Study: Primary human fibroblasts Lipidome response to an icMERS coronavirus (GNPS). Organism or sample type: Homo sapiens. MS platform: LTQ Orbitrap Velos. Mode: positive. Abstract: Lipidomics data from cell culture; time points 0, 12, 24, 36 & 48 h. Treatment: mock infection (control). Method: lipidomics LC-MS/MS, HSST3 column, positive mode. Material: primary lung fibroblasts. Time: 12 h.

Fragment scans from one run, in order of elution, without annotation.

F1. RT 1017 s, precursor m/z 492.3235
* 97.0655,1
* 105.0694,1
* 106.0733,2
* 138.1791,1
* 159.0258,1
* 225.1475,1
* 271.2805,1
* 276.2029,1
* 333.2450,2
* 379.2693,28
* 380.2751,100
* 445.3663,3
* 458.8881,1

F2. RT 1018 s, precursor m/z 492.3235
* 379.3333,37
* 380.3239,79
* 405.2427,2
* 408.0217,2
* 429.3451,3
* 432.3824,2
* 434.4224,3
* 436.3073,2
* 445.4825,2
* 456.3394,2
* 457.3360,2
* 474.4973,15
* 475.3607,100
* 484.4568,2

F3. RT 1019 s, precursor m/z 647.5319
* 396.2809,5
* 486.5451,3
* 508.4084,76
* 517.5052,3
* 526.4973,9
* 534.4944,7
* 535.4709,100
* 536.4534,6
* 547.1031,13
* 548.0158,3
* 587.3824,3
* 600.5974,32
* 629.5385,15
* 630.5237,6

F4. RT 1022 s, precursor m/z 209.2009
* 113.0979,5
* 123.1416,3
* 133.0150,3
* 135.1297,7
* 139.1848,13
* 147.1300,5
* 149.0791,15
* 151.1037,13
* 152.1972,10
* 153.1656,9
* 163.1630,6
* 167.1629,23
* 181.2111,4
* 191.1225,100

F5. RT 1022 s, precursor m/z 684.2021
* 149.0448,28
* 151.0154,12
* 153.0123,14
* 221.0839,33
* 225.0426,30
* 239.0944,22
* 281.0513,11
* 285.0093,21
* 299.0618,19
* 341.0175,52
* 355.0695,64
* 359.0282,100
* 400.9846,10
* 429.0886,36

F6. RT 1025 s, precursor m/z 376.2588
* 189.1956,8
* 195.1849,12
* 209.2387,9
* 213.1512,8
* 236.2130,10
* 264.2143,9
* 293.1565,31
* 302.2136,9
* 330.2846,18
* 340.3000,15
* 341.3230,29
* 344.3378,13
* 358.2986,100
* 359.2071,81

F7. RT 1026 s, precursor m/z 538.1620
* 149.0448,72
* 151.0414,20
* 167.0553,25
* 221.0836,13
* 281.0511,48
* 282.0513,18
* 283.0483,47
* 299.0616,77
* 300.0622,36
* 301.0587,100
* 346.9741,25
* 361.0261,21
* 416.0369,13
* 417.0349,74

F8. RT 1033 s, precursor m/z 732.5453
* 97.1013,4
* 99.1170,3
* 111.1170,4
* 117.0911,13
* 131.0704,5
* 133.0860,100
* 135.1022,2
* 161.1173,2
* 169.1946,2
* 175.0969,3
* 177.1121,24
* 184.0734,46
* 221.1383,3
* 257.2469,3

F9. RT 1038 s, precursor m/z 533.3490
* 372.2913,9
* 390.4272,12
* 391.4352,14
* 392.3745,34
* 445.3707,7
* 457.5535,13
* 473.4272,11
* 475.3980,25
* 477.3846,13
* 489.5046,11
* 498.4444,14
* 515.4395,100
* 516.4345,60
* 524.7689,15

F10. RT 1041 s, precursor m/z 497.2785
* 295.3051,2
* 309.2552,2
* 367.2180,2
* 385.1894,2
* 437.4138,8
* 439.0890,5
* 441.2304,100
* 442.3131,16
* 451.3711,2
* 452.3551,2
* 465.3287,3
* 478.4109,2
* 479.3513,18
* 480.3638,19

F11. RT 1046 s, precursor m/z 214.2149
* 87.0311,3
* 121.0544,3
* 141.0016,4
* 144.1180,6
* 150.1014,4
* 154.1695,8
* 156.1158,12
* 158.0042,100
* 161.0852,4
* 170.1998,8
* 172.1918,8
* 178.1780,9
* 196.1609,55
* 197.0951,30

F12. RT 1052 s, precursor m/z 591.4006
* 255.2609,8
* 462.2815,5
* 474.4881,5
* 488.4658,5
* 532.4321,9
* 533.3221,27
* 534.3937,100
* 549.2933,5
* 557.5182,5
* 574.4624,27
* 575.4738,55
* 581.1342,8
* 583.9890,29
* 584.6414,22

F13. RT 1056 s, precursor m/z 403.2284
* 273.1741,6
* 302.3180,7
* 327.8748,2
* 329.1578,100
* 330.3524,3
* 343.3230,6
* 345.3354,4
* 347.2032,12
* 357.3185,2
* 360.2818,3
* 361.3315,9
* 384.3828,4
* 385.4071,23
* 386.3347,14

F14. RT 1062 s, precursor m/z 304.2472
* 202.2588,11
* 203.1064,8
* 220.1646,11
* 227.2677,8
* 231.2749,7
* 232.1100,10
* 244.0732,8
* 245.1236,8
* 248.2211,31
* 268.2888,8
* 269.0774,9
* 276.2800,14
* 286.2168,100
* 287.1649,53

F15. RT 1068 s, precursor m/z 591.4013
* 461.4139,1
* 478.5638,2
* 479.5217,3
* 529.4835,1
* 531.4376,5
* 533.3802,100
* 534.2521,1
* 535.3354,3
* 555.6364,2
* 559.4857,2
* 573.4743,8
* 574.4645,32
* 575.2191,1
* 582.6429,2

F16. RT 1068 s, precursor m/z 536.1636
* 149.0449,49
* 167.0555,14
* 184.0731,3
* 221.0841,11
* 223.0635,10
* 225.0430,4
* 239.0945,7
* 281.0511,57
* 299.0617,100
* 326.9660,4
* 341.0179,7
* 344.9762,22
* 359.0289,16
* 415.0364,45

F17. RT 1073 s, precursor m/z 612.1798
* 149.0449,15
* 221.0840,21
* 223.0810,8
* 239.0950,13
* 281.0513,8
* 285.0096,9
* 287.0063,8
* 299.0615,14
* 301.0589,10
* 355.0699,62
* 356.0704,39
* 357.0674,100
* 402.9820,8
* 417.0344,12

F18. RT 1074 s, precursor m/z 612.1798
* 221.1225,3
* 281.0204,4
* 283.0797,4
* 355.0504,54
* 356.0722,36
* 357.0787,100
* 371.1656,4
* 372.2646,2
* 373.1740,6
* 554.5496,3
* 579.1591,8
* 593.6056,4
* 594.4770,8
* 595.3118,11

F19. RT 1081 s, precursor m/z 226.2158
* 123.1279,15
* 136.1593,4
* 142.1845,3
* 150.1926,22
* 151.1726,8
* 166.1586,37
* 167.1255,100
* 167.8745,11
* 180.1724,14
* 184.1574,6
* 192.2207,14
* 208.2234,56
* 209.1378,31
* 210.0034,3

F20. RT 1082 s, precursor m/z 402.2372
* 276.3155,5
* 283.3314,6
* 314.2724,6
* 318.2502,100
* 325.1606,12
* 342.2813,6
* 343.3516,9
* 344.2028,9
* 346.3275,8
* 357.3388,11
* 367.3840,18
* 383.4222,7
* 384.3529,68
* 385.3168,80

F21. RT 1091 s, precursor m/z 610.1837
* 149.0450,19
* 167.0556,6
* 221.0843,29
* 225.0427,3
* 239.0949,19
* 266.9994,4
* 281.0513,14
* 285.0098,36
* 299.0620,24
* 344.9763,7
* 355.0702,100
* 400.9851,13
* 415.0367,10
* 418.9959,9

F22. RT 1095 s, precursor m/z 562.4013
* 281.2424,12
* 343.2532,7
* 450.4922,8
* 477.4843,10
* 487.4622,7
* 502.4168,21
* 504.5292,14
* 519.5491,8
* 527.4491,19
* 530.4177,15
* 544.4629,79
* 545.4412,88
* 553.6130,100
* 554.4601,11

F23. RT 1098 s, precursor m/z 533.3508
* 255.2211,12
* 403.1457,17
* 445.1445,21
* 459.2673,13
* 473.2277,17
* 475.3629,31
* 477.2504,66
* 487.5142,16
* 489.5872,15
* 497.4308,33
* 501.3473,19
* 514.7237,14
* 515.4324,100
* 516.4168,49

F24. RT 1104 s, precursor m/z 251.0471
* 125.1092,4
* 135.1506,6
* 149.0347,4
* 175.2032,19
* 177.2198,3
* 191.2438,11
* 193.1473,6
* 195.2445,7
* 205.1826,8
* 209.1359,22
* 215.2184,16
* 219.1915,6
* 233.1735,100
* 234.0370,5

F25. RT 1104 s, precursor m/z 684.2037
* 149.0449,26
* 167.0552,7
* 221.0842,33
* 225.0428,28
* 239.0947,22
* 281.0512,10
* 285.0096,18
* 299.0618,16
* 341.0178,49
* 355.0700,55
* 359.0285,100
* 400.9846,11
* 418.9950,6
* 429.0887,32

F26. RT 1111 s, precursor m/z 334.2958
* 83.0669,12
* 95.1049,7
* 97.1034,5
* 113.1097,46
* 122.9942,5
* 131.0011,100
* 169.1577,6
* 208.1967,5
* 212.2715,15
* 222.1236,5
* 292.2892,7
* 299.3488,7
* 316.3292,52
* 317.2684,40

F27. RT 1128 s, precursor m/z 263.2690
* 109.1013,4
* 123.1169,5
* 127.0391,4
* 132.1384,100
* 135.0804,5
* 149.0961,7
* 151.0753,9
* 161.0962,3
* 165.0911,7
* 175.1116,7
* 179.1067,7
* 189.1275,3
* 245.1897,3
* 245.2264,9

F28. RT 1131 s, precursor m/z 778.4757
* 156.9988,68
* 229.0893,16
* 271.0256,100
* 343.2001,7
* 385.1202,14
* 457.3903,7
* 499.2685,9
* 573.3032,8
* 593.7250,10
* 687.4795,7
* 728.4194,10
* 729.5078,94
* 760.7324,10
* 761.5874,13

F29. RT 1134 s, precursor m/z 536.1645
* 149.0449,51
* 167.0554,16
* 221.0841,10
* 223.0635,10
* 225.0426,5
* 239.0949,6
* 281.0511,55
* 299.0617,100
* 326.9657,5
* 341.0178,7
* 344.9762,24
* 355.0696,3
* 359.0286,15
* 415.0364,39

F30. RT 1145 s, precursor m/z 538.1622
* 149.0448,87
* 151.0415,22
* 167.0554,23
* 221.0846,13
* 281.0511,52
* 282.0514,19
* 283.0481,57
* 299.0617,81
* 300.0623,41
* 301.0587,100
* 346.9741,31
* 361.0261,22
* 416.0366,12
* 417.0346,80

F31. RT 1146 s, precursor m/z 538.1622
* 281.0912,6
* 282.1029,4
* 283.0462,11
* 416.2774,1
* 478.2506,2
* 480.4156,1
* 502.5672,1
* 503.7747,1
* 505.1844,34
* 506.1957,2
* 519.6045,3
* 521.1447,100
* 521.7945,3

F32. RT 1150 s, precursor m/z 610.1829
* 149.0450,16
* 167.0556,5
* 221.0844,24
* 225.0430,3
* 239.0949,16
* 266.9990,3
* 281.0514,12
* 285.0099,29
* 299.0620,22
* 344.9768,4
* 355.0703,100
* 400.9853,11
* 415.0368,9
* 418.9961,8

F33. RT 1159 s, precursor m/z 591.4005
* 281.3129,1
* 459.4785,2
* 478.6542,2
* 503.4511,2
* 515.3823,3
* 531.6381,7
* 533.3831,100
* 534.1655,5
* 535.3218,2
* 547.6830,2
* 555.4532,2
* 573.4777,17
* 574.4547,29
* 582.6671,2

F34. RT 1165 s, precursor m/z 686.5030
* 255.2212,29
* 299.2954,1
* 343.0806,2
* 355.1319,1
* 357.0830,2
* 387.3549,3
* 429.0974,6
* 430.1321,4
* 431.1238,12
* 432.1693,1
* 625.6223,2
* 651.5667,1
* 669.5236,100
* 670.2999,5

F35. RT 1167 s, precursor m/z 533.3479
* 392.3424,59
* 420.3571,15
* 446.3700,19
* 470.6853,15
* 473.3278,21
* 475.3968,28
* 477.3558,22
* 489.5342,16
* 491.2117,15
* 499.4657,14
* 514.5539,43
* 515.4493,100
* 516.4760,65
* 525.5295,16

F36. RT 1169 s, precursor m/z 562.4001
* 418.2883,17
* 450.4388,54
* 459.2811,18
* 475.3025,46
* 502.0425,38
* 503.3705,49
* 504.4055,38
* 526.6700,25
* 527.4604,51
* 530.5175,25
* 543.9277,33
* 544.6657,100
* 545.4708,90
* 553.8713,27

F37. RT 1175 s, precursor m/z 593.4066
* 463.3528,6
* 505.2771,4
* 515.1802,5
* 519.4669,6
* 533.4733,7
* 534.4155,20
* 535.4129,100
* 536.4392,5
* 537.4161,6
* 557.2380,6
* 561.5084,5
* 575.4973,28
* 576.4273,17
* 584.8897,9

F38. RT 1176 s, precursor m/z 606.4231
* 184.0555,21
* 265.2889,46
* 475.3569,14
* 493.4919,35
* 494.4358,45
* 519.4557,19
* 521.4077,15
* 531.7761,26
* 546.4199,20
* 548.5700,20
* 588.5077,100
* 589.5165,64
* 595.0037,24
* 597.7448,19

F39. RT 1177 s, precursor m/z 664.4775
* 309.2381,11
* 491.7471,9
* 520.6144,8
* 552.5692,17
* 604.4051,13
* 605.4789,20
* 606.4589,100
* 607.5031,17
* 608.4568,69
* 628.6147,9
* 629.6085,16
* 646.6813,32
* 647.5362,67
* 653.2377,18

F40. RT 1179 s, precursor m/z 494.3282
* 227.2796,3
* 255.2194,2
* 269.2759,3
* 400.4221,2
* 421.3494,3
* 434.3643,3
* 435.1387,2
* 436.4740,5
* 438.0664,4
* 439.1384,3
* 459.4518,6
* 462.5021,4
* 476.5380,41
* 477.3948,100

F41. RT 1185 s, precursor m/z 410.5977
* 271.1700,8
* 289.1646,43
* 323.3097,9
* 337.2899,9
* 350.3432,17
* 351.3615,17
* 352.3643,11
* 355.3055,8
* 365.3233,15
* 374.3698,18
* 375.3429,15
* 378.4558,8
* 392.3672,100
* 393.3310,75

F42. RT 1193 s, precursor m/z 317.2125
* 135.0395,22
* 149.1506,17
* 163.0843,14
* 177.1494,8
* 191.0527,30
* 233.1640,8
* 243.1576,15
* 261.1625,9
* 271.1669,19
* 281.1590,8
* 289.1875,71
* 299.1879,68
* 300.2643,10
* 317.2162,100

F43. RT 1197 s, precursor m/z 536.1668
* 149.0449,53
* 167.0554,17
* 221.0842,11
* 223.0636,10
* 225.0427,4
* 239.0946,7
* 281.0513,58
* 299.0619,100
* 326.9655,5
* 341.0177,9
* 344.9763,24
* 355.0692,3
* 359.0287,16
* 415.0366,39

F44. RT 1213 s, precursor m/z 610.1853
* 149.0449,16
* 167.0555,5
* 184.0733,3
* 221.0842,24
* 239.0948,16
* 266.9987,3
* 281.0512,12
* 285.0097,29
* 299.0618,21
* 344.9764,5
* 355.0700,100
* 400.9846,11
* 415.0365,10
* 418.9957,7

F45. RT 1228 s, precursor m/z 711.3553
* 284.2750,4
* 581.2028,3
* 621.7177,3
* 635.6617,3
* 637.3134,6
* 651.4723,4
* 653.3549,100
* 654.2449,5
* 667.4202,5
* 679.6000,4
* 693.6472,22
* 694.5276,6
* 702.3320,22
* 703.0315,4

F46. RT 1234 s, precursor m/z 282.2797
* 124.1428,4
* 137.1485,5
* 165.1781,5
* 208.1268,4
* 212.1971,14
* 222.2574,4
* 226.1441,5
* 236.2438,4
* 246.2183,7
* 247.2767,12
* 252.2739,41
* 264.2260,81
* 265.3061,22
* 282.2769,100

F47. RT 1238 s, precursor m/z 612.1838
* 149.0448,25
* 221.0840,28
* 239.0947,16
* 285.0096,28
* 286.0099,11
* 287.0067,21
* 299.0614,19
* 301.0590,16
* 355.0700,62
* 356.0704,38
* 357.0674,100
* 369.1827,33
* 402.9828,14
* 417.0346,13

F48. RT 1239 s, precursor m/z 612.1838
* 221.0013,4
* 283.0932,5
* 355.0725,58
* 356.0865,34
* 357.0671,100
* 369.1931,13
* 370.2695,5
* 373.1785,6
* 555.2769,7
* 556.3322,5
* 579.2502,10
* 593.3770,4
* 594.4465,8
* 595.3430,10

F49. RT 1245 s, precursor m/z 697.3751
* 255.2560,4
* 256.2661,2
* 599.6531,5
* 611.4089,1
* 634.4485,2
* 637.4694,3
* 638.7355,5
* 639.4783,100
* 640.2465,2
* 641.3239,3
* 648.9612,2
* 679.3845,10
* 680.5235,12
* 688.4023,2

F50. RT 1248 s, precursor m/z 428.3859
* 208.9736,11
* 269.2064,15
* 270.1730,25
* 311.3243,5
* 315.2975,5
* 316.3048,16
* 318.9225,100
* 341.0203,57
* 365.3453,7
* 368.2798,10
* 383.3091,9
* 393.3315,9
* 410.3613,31
* 411.3299,39

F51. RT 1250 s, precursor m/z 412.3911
* 269.2784,5
* 281.1497,8
* 349.4246,21
* 350.2606,7
* 352.2976,14
* 353.3062,12
* 354.2845,5
* 365.3379,8
* 367.3423,10
* 370.1775,8
* 376.3830,6
* 377.3841,14
* 394.3381,58
* 395.2805,100

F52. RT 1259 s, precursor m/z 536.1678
* 116.1071,5
* 149.0449,54
* 167.0555,16
* 221.0840,10
* 223.0635,10
* 225.0427,4
* 239.0949,6
* 281.0513,58
* 299.0619,100
* 326.9655,5
* 341.0182,8
* 344.9764,24
* 359.0289,15
* 415.0367,38

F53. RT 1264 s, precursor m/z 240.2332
* 100.0868,41
* 123.1277,5
* 136.1405,5
* 140.1401,5
* 141.0428,12
* 164.2054,11
* 168.1248,7
* 170.0772,7
* 181.1183,100
* 182.2360,6
* 204.2446,8
* 205.1351,5
* 222.2146,45
* 223.2294,22

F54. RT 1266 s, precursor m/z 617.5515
* 365.4238,3
* 461.4611,5
* 462.5136,6
* 477.5086,24
* 478.5172,38
* 503.5601,10
* 504.4949,65
* 505.5035,100
* 506.5057,4
* 532.4702,3
* 559.4932,3
* 585.2662,3
* 599.5611,9
* 600.5016,4

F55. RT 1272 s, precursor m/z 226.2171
* 123.0804,7
* 138.1383,5
* 141.1273,19
* 150.1082,34
* 155.0909,4
* 166.1500,43
* 167.1612,100
* 168.1628,6
* 180.1331,5
* 184.0889,10
* 191.2216,7
* 208.2271,51
* 209.2102,27
* 210.1312,5

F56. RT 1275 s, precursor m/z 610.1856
* 149.0450,16
* 167.0555,5
* 221.0843,23
* 239.0949,16
* 266.9994,3
* 281.0513,12
* 285.0098,27
* 299.0620,21
* 344.9763,5
* 355.0702,100
* 400.9851,11
* 415.0364,10
* 418.9957,8
* 526.3648,3

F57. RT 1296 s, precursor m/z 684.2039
* 149.0449,29
* 167.0554,8
* 184.0735,9
* 221.0842,32
* 225.0429,30
* 239.0947,21
* 281.0513,10
* 285.0097,18
* 299.0620,14
* 341.0179,46
* 355.0701,58
* 359.0287,100
* 400.9858,9
* 429.0888,38

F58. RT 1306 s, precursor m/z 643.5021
* 309.3209,3
* 378.3049,5
* 445.4188,13
* 475.4176,4
* 489.4814,4
* 501.5430,3
* 531.4509,100
* 532.3985,2
* 557.5179,19
* 587.5071,2
* 613.6353,2
* 625.5606,3
* 626.6273,1
* 634.8425,4

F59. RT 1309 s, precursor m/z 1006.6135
* 106.9148,4
* 115.0755,100
* 188.7801,4
* 189.0945,4
* 228.8958,3
* 296.2922,3
* 326.3791,3
* 454.1777,3
* 521.9974,3
* 609.6107,3
* 652.8636,4
* 729.4695,3
* 969.4345,6
* 970.4167,8

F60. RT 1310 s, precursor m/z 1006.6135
* 271.1196,54
* 457.4263,19
* 499.2613,26
* 613.4974,20
* 685.5071,30
* 843.4879,22
* 856.6111,27
* 919.6284,21
* 921.4563,28
* 946.1765,25
* 968.5228,51
* 969.5541,45
* 970.5140,100
* 971.6075,63

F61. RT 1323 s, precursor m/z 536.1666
* 149.0450,52
* 167.0555,16
* 184.0734,5
* 221.0842,10
* 223.0635,9
* 225.0428,4
* 239.0949,7
* 281.0513,56
* 299.0619,100
* 326.9658,5
* 341.0176,7
* 344.9764,23
* 359.0288,16
* 415.0367,36

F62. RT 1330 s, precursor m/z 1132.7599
* 99.0438,4
* 133.0862,11
* 171.1380,23
* 178.0062,3
* 199.1689,9
* 227.2001,24
* 266.7333,3
* 272.8418,3
* 309.2789,100
* 773.0874,3
* 803.6891,3
* 938.0712,3
* 1049.8424,3
* 1120.9312,3

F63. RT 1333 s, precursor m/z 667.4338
* 407.4150,12
* 535.4888,21
* 537.3444,14
* 555.3930,12
* 574.9214,14
* 579.2224,16
* 582.3463,14
* 607.5013,34
* 609.3895,100
* 618.0806,17
* 631.4340,23
* 632.4264,15
* 649.3793,92
* 650.4616,44

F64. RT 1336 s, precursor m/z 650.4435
* 149.0963,5
* 184.0243,100
* 184.8284,2
* 283.2820,2
* 307.2502,16
* 335.3798,1
* 478.3639,1
* 520.4409,1
* 587.5043,1
* 590.4559,1
* 632.5623,8
* 633.5289,66
* 634.6390,2
* 642.0052,1

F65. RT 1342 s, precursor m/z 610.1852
* 149.0450,47
* 167.0554,14
* 221.0843,48
* 225.0431,7
* 239.0949,31
* 266.9991,10
* 281.0515,27
* 285.0098,97
* 299.0620,47
* 344.9768,16
* 355.0701,100
* 400.9850,23
* 415.0368,8
* 418.9955,18

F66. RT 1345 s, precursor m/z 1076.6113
* 283.3087,100
* 762.3590,16
* 790.6799,15
* 796.3511,17
* 887.9825,20
* 938.6855,15
* 989.8339,15
* 991.6083,18
* 1016.8335,19
* 1020.3760,15
* 1046.9961,18
* 1057.9933,20
* 1059.0453,54
* 1059.7948,92

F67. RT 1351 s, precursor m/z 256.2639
* 123.1019,4
* 137.1418,11
* 142.1712,9
* 144.0907,4
* 168.0458,4
* 178.0888,7
* 196.0805,21
* 197.2269,6
* 214.2388,21
* 220.2440,19
* 221.1981,10
* 226.1767,4
* 238.2704,100
* 239.1686,80

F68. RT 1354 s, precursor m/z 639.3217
* 369.1626,11
* 433.1871,4
* 527.2441,1
* 555.3894,1
* 581.3851,1
* 583.3138,28
* 611.3849,100
* 612.1910,3
* 621.3779,7

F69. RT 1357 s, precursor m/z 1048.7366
* 309.2937,59
* 335.3243,4
* 353.2815,9
* 397.2812,2
* 441.3192,9
* 485.4642,3
* 529.4545,2
* 573.4380,3
* 723.5667,5
* 943.9436,2
* 987.8344,3
* 1031.0455,9
* 1031.8480,100
* 1032.5874,4

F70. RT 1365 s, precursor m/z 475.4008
* 209.1725,3
* 321.3406,25
* 363.3564,100
* 364.3617,3
* 401.4017,1
* 403.4281,9
* 404.3448,1
* 417.4886,1
* 419.3275,6
* 457.4614,7
* 460.4546,20

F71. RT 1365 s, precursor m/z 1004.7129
* 95.0856,1
* 117.0910,1
* 133.0859,13
* 177.1120,2
* 309.2789,100
* 335.2945,1
* 353.3045,2

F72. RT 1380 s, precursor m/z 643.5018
* 378.3076,16
* 445.4351,12
* 475.4474,16
* 488.4998,5
* 490.4903,39
* 501.5348,7
* 531.4363,100
* 556.6392,6
* 557.5641,92
* 570.5505,4
* 587.5983,24
* 613.6049,35
* 625.4910,15
* 626.4618,7

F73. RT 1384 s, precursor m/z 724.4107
* 599.6333,11
* 637.4952,31
* 663.3535,14
* 664.7152,17
* 665.7430,19
* 675.6971,42
* 689.6804,18
* 690.6282,34
* 692.5032,22
* 705.6393,25
* 706.5822,100
* 707.5455,41
* 714.8362,12
* 715.8580,14

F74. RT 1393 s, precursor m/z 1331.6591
* 418.8928,27
* 452.2286,31
* 694.6205,26
* 790.7821,27
* 849.5315,61
* 909.4462,26
* 987.6176,37
* 1012.9117,100
* 1048.2922,59
* 1063.8190,35
* 1177.2975,52
* 1249.2294,34
* 1264.7260,61
* 1299.7279,26

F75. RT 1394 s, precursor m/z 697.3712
* 279.0678,2
* 327.1087,2
* 337.0222,3
* 346.6669,2
* 393.0859,9
* 469.1209,3
* 525.1816,25
* 526.1810,2
* 581.2422,100
* 582.2500,4
* 637.3029,24
* 658.3289,2
* 659.2875,13
* 660.3015,2

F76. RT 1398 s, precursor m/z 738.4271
* 283.2338,33
* 284.3154,44
* 607.4133,16
* 637.4645,62
* 659.4872,20
* 664.2882,18
* 678.4641,21
* 681.2400,18
* 682.4453,14
* 704.7219,16
* 706.3602,37
* 720.5541,86
* 721.5688,100
* 729.2007,13

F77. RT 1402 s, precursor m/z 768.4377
* 627.6613,67
* 650.4913,16
* 659.4569,15
* 660.5786,16
* 692.9359,16
* 705.4938,19
* 708.7494,17
* 709.6538,32
* 710.6013,17
* 725.6697,17
* 733.6160,17
* 740.9418,18
* 750.6254,78
* 751.6711,100

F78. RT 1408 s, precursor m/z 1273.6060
* 337.1812,2
* 417.2877,1
* 469.1771,3
* 525.3444,16
* 581.2950,49
* 582.1716,2
* 611.6025,1
* 637.3848,100
* 904.6609,1
* 1120.9907,1
* 1186.9611,1
* 1254.3014,1
* 1256.2484,1
* 1257.0002,4

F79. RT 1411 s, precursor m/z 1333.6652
* 447.1975,31
* 547.3590,24
* 552.3345,36
* 697.4316,23
* 773.7725,24
* 899.7960,23
* 935.4553,22
* 1026.7539,23
* 1066.7480,31
* 1086.8191,25
* 1276.6119,43
* 1290.0291,90
* 1291.8438,48
* 1315.9332,100

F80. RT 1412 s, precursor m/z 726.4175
* 627.7695,60
* 628.6422,25
* 637.5180,100
* 659.4736,22
* 666.7598,35
* 667.5559,27
* 668.7083,27
* 677.6368,22
* 691.7769,21
* 692.7125,37
* 694.7078,29
* 699.3549,31
* 708.6079,75
* 709.6711,63

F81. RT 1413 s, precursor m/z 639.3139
* 337.0240,2
* 338.0270,3
* 339.0291,2
* 393.0869,4
* 394.0898,8
* 395.0920,7
* 470.1201,2
* 471.1241,2
* 525.1768,2
* 526.1841,15
* 527.1867,31
* 582.2466,20
* 583.2498,100
* 639.3123,16

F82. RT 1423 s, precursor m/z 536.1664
* 149.0450,48
* 167.0556,15
* 221.0844,10
* 223.0637,9
* 225.0430,4
* 239.0947,6
* 281.0514,54
* 299.0620,100
* 326.9657,4
* 341.0182,8
* 344.9767,21
* 355.0700,2
* 359.0290,15
* 415.0368,42

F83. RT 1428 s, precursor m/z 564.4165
* 424.4242,2
* 462.5097,1
* 480.3997,100
* 481.3895,10
* 508.4105,40
* 509.3853,4
* 545.7335,1
* 546.5099,5
* 547.4247,4

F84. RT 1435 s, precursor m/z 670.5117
* 283.2462,35
* 415.3585,2
* 613.4141,2
* 614.4133,11
* 615.3358,1
* 636.5762,2
* 652.0450,1
* 653.5235,100
* 654.2609,2

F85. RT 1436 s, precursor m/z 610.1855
* 149.0449,16
* 167.0554,5
* 221.0842,25
* 239.0948,16
* 281.0513,12
* 285.0097,28
* 292.2021,9
* 299.0618,21
* 344.9766,5
* 355.0700,100
* 376.2595,5
* 400.9849,10
* 415.0364,9
* 418.9956,8

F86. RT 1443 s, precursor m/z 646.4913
* 422.4636,6
* 432.4693,4
* 475.4837,11
* 492.4863,7
* 517.5437,5
* 518.4841,16
* 534.4341,100
* 535.4540,5
* 541.5576,11
* 574.6004,5
* 599.6797,21
* 628.4450,11
* 629.6372,9
* 631.5080,20

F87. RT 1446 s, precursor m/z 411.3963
* 279.2360,9
* 281.2864,6
* 323.3322,8
* 337.2867,6
* 351.1226,19
* 353.3472,13
* 355.2765,23
* 365.3172,7
* 367.7308,8
* 369.2648,16
* 375.3087,20
* 379.3799,10
* 393.3365,100
* 394.3539,21

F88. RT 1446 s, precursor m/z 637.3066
* 147.1170,2
* 239.0470,1
* 295.1095,1
* 337.0241,6
* 393.0867,16
* 469.1176,4
* 525.1807,39
* 581.2426,100
* 637.3052,14

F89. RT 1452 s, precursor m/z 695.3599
* 184.1155,16
* 521.4979,15
* 565.3611,14
* 609.7950,18
* 621.6323,17
* 635.6696,52
* 637.6100,38
* 646.6584,15
* 660.4413,17
* 663.6541,33
* 677.0001,37
* 677.7092,100
* 678.5493,88
* 687.1821,58

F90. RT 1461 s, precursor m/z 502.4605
* 140.1671,6
* 251.2369,3
* 277.2642,2
* 363.3874,46
* 389.4340,8
* 390.3937,100
* 391.0752,5
* 484.4442,2
* 485.4252,6

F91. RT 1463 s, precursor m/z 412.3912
* 255.1884,24
* 269.2642,18
* 273.2522,13
* 287.2115,14
* 339.1821,12
* 350.4120,14
* 353.2840,33
* 354.2206,24
* 355.3478,15
* 357.3254,36
* 367.1809,33
* 377.2903,13
* 395.3183,100
* 396.3828,21
